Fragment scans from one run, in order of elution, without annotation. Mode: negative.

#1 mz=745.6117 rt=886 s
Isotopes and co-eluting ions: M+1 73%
(61.0923,88);
(103.9501,83);
(121.0401,89);
(130.1096,90);
(141.8278,100);
(145.8932,81)

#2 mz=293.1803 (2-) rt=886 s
(60.9373,2);
(68.9952,1);
(96.9592,48);
(233.0035,2);
(242.9862,1);
(244.9839,1);
(249.1860,1);
(250.9419,1);
(252.9881,7);
(264.9893,1);
(272.9966,6);
(293.1799,100);
(301.7035,3)

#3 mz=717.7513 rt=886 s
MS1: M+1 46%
(218.9817,19);
(219.0074,34);
(384.0980,12);
(646.4968,11);
(705.7269,12);
(717.7496,100)

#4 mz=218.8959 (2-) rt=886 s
(60.5850,13);
(61.9873,14);
(129.8668,12);
(132.9896,20);
(142.8971,13);
(154.9925,13);
(158.8923,25);
(159.8928,13);
(160.8415,100);
(170.9871,39);
(174.9898,69);
(175.0372,14);
(178.9933,45);
(179.0094,12);
(190.9923,18);
(198.9806,47);
(199.0002,53);
(201.8347,21)

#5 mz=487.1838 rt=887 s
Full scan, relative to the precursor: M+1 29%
(60.9374,5);
(73.0398,70);
(85.0398,7);
(173.0587,7);
(259.1068,100);
(301.1157,4);
(301.7106,7);
(355.6782,4);
(487.1834,58)

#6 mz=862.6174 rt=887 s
(130.9559,25);
(192.0184,27);
(213.0145,76);
(217.0714,30);
(219.0777,100);
(219.1036,55);
(441.6769,31);
(713.7132,31);
(855.8853,38)

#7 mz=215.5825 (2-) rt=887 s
(60.5822,3);
(107.4422,2);
(125.8725,100);
(126.8806,9);
(127.8693,2);
(128.9957,3);
(153.1282,3);
(157.8627,32);
(159.0424,3);
(166.9917,11);
(170.8704,3);
(171.1021,2);
(182.8603,10);
(194.9880,18);
(195.0064,3);
(197.1183,3);
(219.0892,9)

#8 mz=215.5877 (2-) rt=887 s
(60.5820,3);
(116.9949,3);
(125.8725,100);
(126.8801,8);
(127.8693,3);
(128.9952,4);
(153.1282,3);
(157.8627,31);
(159.0423,5);
(166.9923,8);
(170.8713,3);
(182.8599,10);
(194.9879,14);
(195.0054,3);
(197.1185,3);
(219.0838,8)

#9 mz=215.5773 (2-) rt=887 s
(60.5828,4);
(63.3909,2);
(116.9951,3);
(125.8725,100);
(126.8804,7);
(128.9953,4);
(153.1279,2);
(157.8626,28);
(159.0423,4);
(166.9921,9);
(170.8713,4);
(182.8590,11);
(194.9876,16);
(195.0065,4);
(219.0690,8)

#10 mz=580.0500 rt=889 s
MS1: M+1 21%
(60.9358,2);
(60.9388,1);
(102.0337,1);
(110.8911,1);
(367.0356,8);
(559.0341,2);
(560.0425,1);
(580.0504,100)

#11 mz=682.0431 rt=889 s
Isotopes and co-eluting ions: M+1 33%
(92.9954,5);
(143.0106,22);
(200.1720,4);
(213.0143,37);
(215.9535,31);
(215.9802,13);
(224.0831,4);
(229.0123,7);
(239.0119,9);
(369.0302,4);
(446.7907,5);
(453.0342,100);
(531.1902,5);
(650.0555,9);
(682.0425,51)

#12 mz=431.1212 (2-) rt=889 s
(60.9364,7);
(60.9397,6);
(85.9251,3);
(126.4383,3);
(143.0498,6);
(160.8414,4);
(171.0561,6);
(173.0578,45);
(187.0971,6);
(199.0374,60);
(231.0104,6);
(231.0753,100);
(344.8154,3);
(350.9888,5);
(370.9942,6);
(390.9940,16);
(411.0023,19);
(431.1204,13)

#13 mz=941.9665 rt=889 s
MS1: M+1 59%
(437.2470,28);
(453.7119,23);
(524.5041,38);
(524.5969,24);
(702.5994,35);
(913.6610,27);
(941.9622,100)

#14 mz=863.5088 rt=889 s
(60.9321,60);
(60.9352,35);
(103.0131,25);
(130.9397,26);
(200.7634,26);
(213.0143,100);
(259.8927,30);
(293.0185,27);
(626.5820,29);
(702.1975,56)

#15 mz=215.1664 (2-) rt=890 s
(60.5836,5);
(116.9948,6);
(122.8930,4);
(125.8725,100);
(126.8803,7);
(127.8687,3);
(128.9949,10);
(153.1279,6);
(157.8626,27);
(159.0420,6);
(164.9955,4);
(166.9924,21);
(170.8708,4);
(182.8590,27);
(194.9877,36);
(195.0063,5);
(215.1653,4);
(219.1078,10)

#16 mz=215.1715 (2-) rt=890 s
(60.9399,6);
(60.9431,4);
(61.9874,3);
(116.9947,4);
(122.8929,5);
(125.8725,100);
(126.8802,8);
(128.9952,8);
(153.1278,6);
(157.8625,25);
(159.0421,8);
(166.9926,19);
(167.0078,4);
(170.8699,5);
(182.8600,31);
(194.9879,35);
(195.0068,8);
(197.1194,6)

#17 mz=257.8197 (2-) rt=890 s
(219.8455,45);
(221.8425,100);
(257.8198,3)

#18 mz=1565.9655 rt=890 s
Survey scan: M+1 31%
(125.5456,28);
(129.0774,31);
(137.3160,29);
(255.2563,29);
(278.5008,33);
(367.1351,29);
(710.7344,100);
(1503.7681,36)

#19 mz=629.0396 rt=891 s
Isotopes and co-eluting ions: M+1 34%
(60.9397,5);
(81.0922,2);
(301.7077,4);
(481.0157,2);
(609.0292,3);
(629.0395,100)

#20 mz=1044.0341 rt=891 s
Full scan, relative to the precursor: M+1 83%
(219.1022,100);
(245.9244,21)

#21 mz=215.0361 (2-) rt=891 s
(56.4698,4);
(60.9421,11);
(116.9949,9);
(122.8934,7);
(125.8724,100);
(126.8807,7);
(128.9953,16);
(153.1281,9);
(157.8629,30);
(159.0424,11);
(164.9960,5);
(166.9922,34);
(182.8591,55);
(186.9994,4);
(194.9879,52);
(195.0073,12);
(197.1178,9);
(215.0330,7)

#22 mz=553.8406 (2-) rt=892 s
(53.6394,6);
(56.0434,6);
(57.8523,7);
(60.8639,18);
(65.9461,7);
(66.9388,7);
(97.0006,7);
(104.8551,6);
(118.9430,19);
(144.9238,10);
(146.9377,9);
(162.9330,39);
(187.9426,11);
(202.9297,10);
(215.2555,100);
(271.7033,7)

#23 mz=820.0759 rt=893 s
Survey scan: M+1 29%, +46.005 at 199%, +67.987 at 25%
(169.9610,10);
(215.7549,60);
(215.7804,17);
(288.9460,7);
(665.3277,8);
(820.0782,100)

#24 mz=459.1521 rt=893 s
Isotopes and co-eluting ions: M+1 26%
(181.1703,2);
(218.1600,10);
(245.0909,100);
(301.6971,3);
(459.1511,23)

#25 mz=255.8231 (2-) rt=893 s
(112.9847,2);
(217.8513,2);
(219.8455,100)

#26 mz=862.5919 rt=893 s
(60.9374,93);
(69.9392,41);
(213.0154,100);
(702.1436,64)

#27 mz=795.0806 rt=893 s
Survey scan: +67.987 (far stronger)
(60.9324,43);
(60.9355,49);
(141.9892,29);
(162.1375,30);
(168.0883,29);
(235.0529,29);
(262.0124,27);
(334.7305,29);
(372.1318,25);
(414.7917,31);
(585.2923,29);
(702.1277,50);
(795.0756,100)

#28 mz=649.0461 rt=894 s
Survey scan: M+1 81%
(169.9223,1);
(213.0140,2);
(224.0107,1);
(350.1638,1);
(367.0182,3);
(387.0292,2);
(434.0265,2);
(435.0235,22);
(580.0482,2);
(629.0416,4);
(649.0464,100)

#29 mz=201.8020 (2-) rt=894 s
(141.8675,2);
(159.8934,24);
(164.8358,100);
(166.8328,30);
(201.8020,86);
(219.8458,3)

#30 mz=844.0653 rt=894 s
(58.9990,35);
(60.9359,35);
(60.9389,100);
(79.9341,32);
(132.9276,36);
(143.1619,33);
(345.3705,36);
(674.3922,39);
(702.4414,65);
(712.0400,39)

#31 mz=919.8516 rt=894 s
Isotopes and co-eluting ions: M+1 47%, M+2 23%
(69.5357,55);
(82.4528,51);
(82.4653,50);
(83.3939,50);
(100.2250,49);
(270.1962,53);
(702.4550,100);
(755.6801,68)

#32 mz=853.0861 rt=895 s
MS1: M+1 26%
(60.8488,17);
(64.3517,8);
(70.4304,7);
(152.6830,8);
(215.3422,100);
(226.6265,8);
(853.0881,44)

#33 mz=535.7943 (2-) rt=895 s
(60.9364,24);
(87.9242,15);
(99.9248,19);
(118.9431,16);
(162.9327,14);
(173.9261,15);
(199.8519,27);
(201.8667,16);
(257.8028,15);
(257.8575,13);
(273.8005,20);
(285.7983,19);
(321.8739,23);
(329.7871,100);
(333.8189,13);
(351.8303,22);
(403.7860,23);
(405.8026,28)

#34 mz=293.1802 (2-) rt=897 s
(50.4097,1);
(60.9379,2);
(92.9948,2);
(96.9592,47);
(153.9408,1);
(162.8385,1);
(216.9906,1);
(242.9876,1);
(244.9826,1);
(250.9416,1);
(252.9865,5);
(264.9918,1);
(272.9979,5);
(293.1798,100);
(301.7105,2)

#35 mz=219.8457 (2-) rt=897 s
(60.9361,1);
(75.5430,1);
(129.8662,2);
(143.8982,1);
(158.8854,1);
(159.8935,2);
(160.8416,17);
(160.8925,1);
(177.9027,1);
(184.8761,1);
(187.8882,1);
(201.8351,3);
(201.8796,1);
(202.8865,2);
(219.8455,100)

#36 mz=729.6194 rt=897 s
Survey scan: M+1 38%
(107.8522,25);
(116.9731,25);
(219.0168,43);
(219.0426,100);
(247.2049,26);
(306.1358,25);
(314.0815,26)

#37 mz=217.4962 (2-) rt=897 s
(60.5840,5);
(61.9872,7);
(125.8724,4);
(127.8695,100);
(128.8777,6);
(140.8992,7);
(145.0262,23);
(155.8862,6);
(156.8945,8);
(158.8463,11);
(159.8597,31);
(172.9928,37);
(173.9964,6);
(176.9963,9);
(184.8597,5);
(196.9853,5);
(197.0035,10);
(219.0223,15)

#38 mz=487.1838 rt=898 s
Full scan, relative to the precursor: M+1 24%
(73.0397,67);
(85.0400,5);
(173.0584,10);
(218.9280,16);
(259.1068,100);
(446.9910,4);
(487.1843,67)

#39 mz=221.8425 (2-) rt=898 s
(60.5835,1);
(100.9326,1);
(118.8981,1);
(121.0286,2);
(145.8985,1);
(154.9919,1);
(160.8857,1);
(161.8934,2);
(162.8386,24);
(162.8927,1);
(176.8365,6);
(176.9038,1);
(186.8730,1);
(189.8884,1);
(203.8317,2);
(204.8832,1);
(219.0946,2);
(221.8425,100)

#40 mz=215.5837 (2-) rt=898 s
(60.9346,2);
(61.9873,2);
(99.9248,2);
(116.9952,3);
(122.8934,3);
(125.8724,100);
(126.8803,9);
(128.9949,3);
(153.1285,4);
(157.8625,26);
(159.0419,3);
(166.9926,9);
(170.8705,5);
(182.8590,11);
(194.9872,14);
(195.0066,5);
(197.1184,3);
(219.0880,3)

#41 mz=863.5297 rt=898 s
(213.0148,38);
(215.2005,30);
(219.0701,74);
(219.0957,100);
(313.2063,34);
(435.0240,46)

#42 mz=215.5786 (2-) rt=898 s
(60.5822,2);
(99.9254,2);
(116.9951,4);
(122.8937,2);
(125.8724,100);
(126.8799,9);
(127.8694,3);
(128.9956,4);
(157.8626,30);
(159.0428,6);
(166.9924,10);
(170.8709,2);
(171.1024,2);
(182.8586,10);
(194.9876,14);
(195.0060,4);
(219.0686,9)

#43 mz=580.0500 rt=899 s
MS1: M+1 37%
(60.9392,1);
(216.9909,1);
(367.0353,9);
(491.0485,2);
(559.0363,2);
(560.0453,2);
(580.0505,100)

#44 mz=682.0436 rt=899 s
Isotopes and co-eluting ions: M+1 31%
(54.9504,3);
(60.9372,7);
(60.9402,4);
(83.0493,5);
(143.0109,21);
(213.0144,45);
(229.0102,5);
(239.0105,4);
(301.7046,15);
(453.0333,100);
(650.0548,9);
(682.0436,45)

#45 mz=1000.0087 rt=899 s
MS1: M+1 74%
(83.0482,16);
(301.7078,45);
(532.1453,17);
(644.8453,18);
(649.2033,18);
(704.3811,22);
(1000.0063,100)

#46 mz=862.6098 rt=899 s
(68.0092,24);
(73.0602,23);
(73.0798,28);
(213.0148,47);
(219.1046,100);
(313.1923,25);
(582.4102,28);
(745.4488,26)

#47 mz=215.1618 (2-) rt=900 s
(60.5814,3);
(116.9953,6);
(122.8933,3);
(125.8725,100);
(126.8807,5);
(128.9954,10);
(153.1276,5);
(157.8626,28);
(159.0419,5);
(166.9928,16);
(170.8702,6);
(182.8590,26);
(186.9990,4);
(194.9876,30);
(195.0061,6);
(197.1194,4);
(215.1650,3);
(219.0865,13)

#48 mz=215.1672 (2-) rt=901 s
(60.5822,3);
(116.9952,5);
(125.8725,100);
(126.8808,7);
(128.9954,7);
(153.1281,4);
(157.8627,28);
(159.0426,5);
(166.9924,17);
(167.0080,3);
(170.8701,3);
(171.1022,3);
(182.8595,26);
(194.9876,31);
(195.0066,6);
(197.1186,5);
(215.1657,4);
(219.0900,8)

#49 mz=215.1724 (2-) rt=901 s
(99.9249,4);
(116.9952,4);
(122.8937,4);
(125.0602,3);
(125.8725,100);
(126.8806,7);
(128.9954,11);
(153.1276,7);
(157.8627,28);
(159.0425,7);
(164.9960,2);
(166.9924,18);
(170.8710,2);
(182.8585,23);
(194.9879,31);
(195.0070,7);
(197.1181,5);
(219.0828,4)

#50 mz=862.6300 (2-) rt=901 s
(60.6149,59);
(165.4104,28);
(167.5083,26);
(172.8210,30);
(205.7699,26);
(213.0152,67);
(218.1016,100);
(218.1271,64);
(298.0501,29);
(327.5881,32);
(466.7915,29);
(533.9158,28)

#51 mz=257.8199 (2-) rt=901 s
(219.8455,44);
(221.8425,100);
(257.8189,3)

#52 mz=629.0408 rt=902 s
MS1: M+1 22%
(264.8675,2);
(301.6935,3);
(609.0333,3);
(629.0399,100)

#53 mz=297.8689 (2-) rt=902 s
(125.8726,3);
(134.8941,4);
(210.8916,2);
(219.1024,6);
(219.8454,42);
(228.9034,4);
(242.9192,4);
(246.8690,22);
(259.8979,2);
(260.8852,27);
(261.8929,100);
(297.8719,3)

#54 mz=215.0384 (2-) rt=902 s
(59.0127,4);
(60.5818,4);
(116.9948,5);
(125.8725,100);
(126.8803,8);
(128.9948,8);
(153.1282,8);
(157.8625,27);
(159.0428,7);
(166.9923,21);
(175.0000,3);
(182.8600,38);
(186.8979,4);
(194.9874,45);
(195.0065,9);
(197.1183,6);
(219.0892,6);
(219.1153,11)

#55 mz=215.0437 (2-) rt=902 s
(60.5828,5);
(62.8627,4);
(99.9247,4);
(116.9946,7);
(120.9221,4);
(125.8725,100);
(126.8804,7);
(128.9958,10);
(153.1280,7);
(157.8627,26);
(159.0425,9);
(166.9920,25);
(171.1014,7);
(182.8599,36);
(194.9875,48);
(195.0059,7);
(197.1186,5);
(219.1079,13)

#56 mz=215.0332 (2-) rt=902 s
(116.9954,4);
(125.8725,100);
(126.8800,6);
(128.9952,12);
(153.1281,7);
(157.8624,29);
(159.0425,7);
(166.9925,24);
(167.0108,6);
(171.1030,5);
(182.8599,41);
(186.9973,5);
(194.9874,36);
(195.0071,10);
(197.1180,6);
(215.0331,6);
(219.0724,5);
(219.0995,13)

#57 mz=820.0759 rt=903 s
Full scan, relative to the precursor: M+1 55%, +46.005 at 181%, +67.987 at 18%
(63.9984,11);
(181.8862,11);
(215.7541,100);
(215.7801,36);
(403.6534,12);
(567.2463,11);
(711.8146,11);
(820.0798,94)

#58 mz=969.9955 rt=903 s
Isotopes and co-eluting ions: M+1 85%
(94.8700,9);
(118.1567,11);
(118.9511,9);
(140.1779,9);
(218.9049,10);
(301.7108,18);
(687.0515,10);
(702.0764,13);
(702.7086,12);
(769.4086,11);
(969.9991,100)

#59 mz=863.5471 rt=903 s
(115.8801,8);
(208.1709,10);
(213.0153,32);
(215.9392,100);
(239.2199,10)

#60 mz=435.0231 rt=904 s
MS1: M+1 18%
(55.9367,1);
(99.9246,1);
(215.9096,2);
(215.9358,4);
(301.7076,1);
(325.7269,1);
(327.0029,2);
(347.0095,2);
(395.0081,2);
(415.0240,3);
(435.0235,100)

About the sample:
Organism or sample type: Danio rerio
Acquired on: Thermo Q Exactive HF-X Orbitrap
Study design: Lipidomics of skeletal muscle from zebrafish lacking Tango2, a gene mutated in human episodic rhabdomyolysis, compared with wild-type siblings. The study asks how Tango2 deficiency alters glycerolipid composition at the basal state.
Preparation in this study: Whole zebrafish (4 weeks) homogenized in MTBE/methanol/water; upper phase dried, reconstituted in IPA. Reversed-phase C18 UPLC, Q Exactive, positive/negative switching, data-dependent MS/MS; LipidSearch.
Method: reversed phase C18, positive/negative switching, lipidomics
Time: 4 weeks
Genotype: tango2 mutant
Material: muscle
Project: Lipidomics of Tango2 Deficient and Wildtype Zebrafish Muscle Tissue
